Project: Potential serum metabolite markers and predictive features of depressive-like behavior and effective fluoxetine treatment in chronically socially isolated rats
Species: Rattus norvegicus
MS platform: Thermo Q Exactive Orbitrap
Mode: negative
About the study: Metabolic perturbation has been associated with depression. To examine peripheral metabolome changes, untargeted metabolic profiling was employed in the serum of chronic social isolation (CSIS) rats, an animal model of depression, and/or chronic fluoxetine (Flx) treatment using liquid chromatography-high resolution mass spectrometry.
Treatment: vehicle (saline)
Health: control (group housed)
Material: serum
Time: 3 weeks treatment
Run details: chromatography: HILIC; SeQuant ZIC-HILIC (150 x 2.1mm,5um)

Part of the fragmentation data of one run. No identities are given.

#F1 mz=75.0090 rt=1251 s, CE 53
75.0090:100 | 72.9932:8

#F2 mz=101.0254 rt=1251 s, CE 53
92.9696:100 | 83.2124:93 |
66.4209:91 | 70.7337:89

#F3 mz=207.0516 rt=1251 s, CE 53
155.4217:100 | 165.8319:94 |
105.7170:91 | 61.0315:89 |
55.9562:84

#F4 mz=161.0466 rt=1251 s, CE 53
62.3044:100 | 90.5023:99 |
84.2967:98 | 65.2649:84 |
104.9878:82 | 63.3409:77 |
78.5960:76 | 62.9677:72

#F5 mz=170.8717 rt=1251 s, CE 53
124.7628:100 | 78.0269:94 |
74.8906:92 | 104.5050:91 |
64.4134:79 | 59.0572:76 |
55.8225:72

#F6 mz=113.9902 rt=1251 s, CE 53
104.3964:100 | 89.2554:93 |
87.2401:84 | 97.8483:80 |
63.9093:79

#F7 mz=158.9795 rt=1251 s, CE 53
91.9758:100 | 103.6111:95 |
50.6320:90 | 94.8634:88

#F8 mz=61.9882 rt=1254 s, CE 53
61.9883:100

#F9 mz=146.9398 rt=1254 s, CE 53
61.9883:100 | 118.9674:11 |
102.9497:10 | 87.9261:7 |
138.8417:6 | 50.0058:5 |
68.9702:5

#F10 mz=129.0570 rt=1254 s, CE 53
84.9438:100 | 117.7565:38 |
72.6524:37 | 80.1064:30

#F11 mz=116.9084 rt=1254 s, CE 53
99.9267:100 | 73.0298:49 |
86.0008:27

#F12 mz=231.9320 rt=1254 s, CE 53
171.9931:100 | 61.3519:77 |
79.6844:75

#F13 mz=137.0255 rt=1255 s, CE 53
93.0354:100 | 91.9752:19 |
97.9326:18

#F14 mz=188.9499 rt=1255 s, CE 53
108.1222:100 | 185.0060:99 |
147.8417:99 | 104.0740:96 |
120.1288:95 | 185.2150:93 |
165.0224:91 | 175.9147:89 |
186.0242:89 | 134.9572:88 |
62.9021:88 | 98.0435:88 |
129.0492:85 | 97.1129:84 |
61.8986:84 | 163.2020:83 |
134.1527:83 | 61.0851:83

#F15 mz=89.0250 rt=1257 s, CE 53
89.0250:100 | 71.0139:2 |
87.0091:2

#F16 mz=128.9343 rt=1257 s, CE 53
84.9437:100 | 61.7462:20 |
71.9621:20 | 56.1088:18

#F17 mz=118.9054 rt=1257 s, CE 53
98.8666:100 | 97.8345:100 |
68.7392:93 | 69.7351:91 |
65.3791:90 | 50.8693:85 |
56.8870:81 | 51.4897:80

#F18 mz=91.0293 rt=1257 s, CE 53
91.0297:100 | 77.8380:45 |
87.2244:38

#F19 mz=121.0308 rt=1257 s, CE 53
121.0309:100 | 79.3395:8 |
57.6135:8 | 56.4412:8 |
59.2999:8

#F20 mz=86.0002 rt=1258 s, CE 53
86.0000:100 | 56.4460:42

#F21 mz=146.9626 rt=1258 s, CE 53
61.9883:100 | 102.9501:9 |
89.0250:8 | 90.9723:7 |
118.9675:6 | 100.1037:4

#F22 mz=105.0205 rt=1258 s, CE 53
82.8921:100 | 101.0805:96 |
79.0375:91 | 50.9177:81

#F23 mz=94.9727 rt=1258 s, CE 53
66.0851:100 | 78.8922:100 |
81.9465:99 | 57.9243:97 |
68.9966:96 | 81.0869:94 |
52.9084:93 | 61.0447:90 |
72.8926:90 | 78.9506:89 |
80.0770:86 | 61.9630:84 |
83.0035:79 | 55.0691:77

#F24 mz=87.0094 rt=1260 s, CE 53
87.0094:100 | 77.7037:22 |
60.7270:15

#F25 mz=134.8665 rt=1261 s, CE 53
134.8668:100 | 132.6731:7 |
95.3832:7 | 89.0251:7 |
126.4285:7 | 69.8532:6 |
85.5676:6

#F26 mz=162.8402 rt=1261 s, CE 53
162.8405:100 | 94.9979:11 |
92.0931:9

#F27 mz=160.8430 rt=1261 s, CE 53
160.8434:100 | 59.0140:13 |
117.8345:12 | 137.0395:12 |
77.8892:11

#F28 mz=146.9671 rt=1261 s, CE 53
61.9883:100 | 89.0250:8 |
87.9261:7 | 102.9502:5 |
95.0205:4

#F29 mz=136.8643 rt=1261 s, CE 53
136.8644:100 | 93.0355:58 |
129.7679:14 | 71.6290:14 |
86.5288:14 | 51.2707:13 |
53.5249:12 | 61.7552:12

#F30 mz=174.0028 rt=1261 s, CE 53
61.9882:100 | 145.7408:8 |
168.2332:8 | 78.0491:8 |
150.6834:8 | 79.9922:8 |
96.7118:8 | 53.6338:7 |
79.3014:7

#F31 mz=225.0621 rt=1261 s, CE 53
141.3854:100 | 84.6570:99 |
50.7819:86 | 64.4212:80 |
50.9609:76 | 52.0864:74 |
56.4022:70

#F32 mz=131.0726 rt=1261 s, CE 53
85.0663:100 | 131.0727:54 |
112.2603:51 | 118.6647:45 |
63.6917:39 | 52.3284:38 |
99.0145:38 | 69.1140:36

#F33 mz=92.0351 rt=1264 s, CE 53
92.0352:100 | 70.6306:4 |
86.8862:3 | 75.3812:3 |
50.9002:2

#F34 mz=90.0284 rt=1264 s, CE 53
90.0285:100 | 55.2698:7 |
80.3633:7 | 80.6883:6 |
68.0902:6 | 57.4106:6 |
64.5111:6

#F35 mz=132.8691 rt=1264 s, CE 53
132.8692:100 | 52.0527:5 |
119.1196:5 | 64.9945:4

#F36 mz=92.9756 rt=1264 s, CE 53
67.6644:100 | 58.7438:82 |
54.7082:74 | 51.1259:66

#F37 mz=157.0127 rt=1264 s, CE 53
89.0252:100 | 124.0554:22 |
148.1257:21 | 103.0745:20

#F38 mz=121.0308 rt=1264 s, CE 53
94.0307:100 | 61.9882:81 |
66.0347:45 | 112.1412:42 |
63.0767:35

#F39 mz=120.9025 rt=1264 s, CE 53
59.8867:100

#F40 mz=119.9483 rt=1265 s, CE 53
61.9882:100 | 72.6771:18 |
91.9717:16 | 56.5148:16 |
52.4494:13 | 53.0831:12 |
61.5454:12

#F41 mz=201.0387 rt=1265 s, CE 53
89.0252:100 | 188.9956:51 |
175.9679:41 | 136.8846:41

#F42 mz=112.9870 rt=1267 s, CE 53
68.9957:100 | 112.9872:4 |
99.2045:3 | 59.1736:3 |
63.3218:2

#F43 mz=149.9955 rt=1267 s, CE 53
87.4135:100 | 115.3958:95 |
75.2348:93 | 79.2002:93 |
81.8670:90 | 68.8939:86 |
67.7631:86 | 70.2593:85 |
63.3377:80

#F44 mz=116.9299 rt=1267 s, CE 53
99.9269:100 | 116.9300:93 |
73.0297:36 | 71.0501:33 |
53.0716:31

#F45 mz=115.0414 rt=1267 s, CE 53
106.7179:100 | 69.5265:83 |
93.1841:82 | 71.0626:77 |
50.6771:73

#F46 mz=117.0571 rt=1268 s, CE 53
99.9268:100 | 81.9639:45 |
89.8381:41 | 76.1236:38 |
59.3944:38

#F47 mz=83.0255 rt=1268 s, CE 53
83.0256:100 | 67.3710:32 |
58.4254:30 | 52.8710:30

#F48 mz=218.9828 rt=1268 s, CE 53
201.5033:100 | 153.4026:91 |
76.6626:90

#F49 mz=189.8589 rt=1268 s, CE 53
109.2869:100 | 62.2441:91 |
52.3312:75 | 51.7137:67

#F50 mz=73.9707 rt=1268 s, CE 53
65.6186:100 | 60.7640:99 |
54.2298:89 | 54.0831:86

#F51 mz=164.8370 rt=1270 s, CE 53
164.8373:100 | 88.9098:53 |
126.9196:50 | 63.8988:44

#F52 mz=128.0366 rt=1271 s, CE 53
128.0367:100 | 63.6087:83 |
80.1285:77 | 105.1894:74 |
74.8422:70 | 55.4353:66 |
89.4385:65 | 64.4354:62

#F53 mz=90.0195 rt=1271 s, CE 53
68.2700:100 | 75.5292:96 |
56.6266:92 | 70.6329:87

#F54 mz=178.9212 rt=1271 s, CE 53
154.6643:100 | 104.0596:98 |
109.5906:90 | 56.7598:84 |
64.2631:79

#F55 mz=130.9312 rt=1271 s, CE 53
85.0667:100 | 54.5267:85 |
60.6085:84 | 66.9539:82 |
54.6126:81

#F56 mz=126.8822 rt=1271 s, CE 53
82.9466:100 | 106.8790:25 |
85.0518:23 | 90.0456:21

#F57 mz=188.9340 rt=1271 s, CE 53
162.0168:100 | 122.0247:70 |
91.9746:66 | 83.5323:60 |
55.1510:55 | 67.4884:52 |
61.2020:51

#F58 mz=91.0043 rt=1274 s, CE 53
65.6051:100 | 69.3366:95 |
57.4706:83

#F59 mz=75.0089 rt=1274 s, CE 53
75.0090:100 | 71.7349:8

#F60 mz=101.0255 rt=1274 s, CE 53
87.0588:100 | 82.1119:95 |
96.7470:94 | 50.8021:85
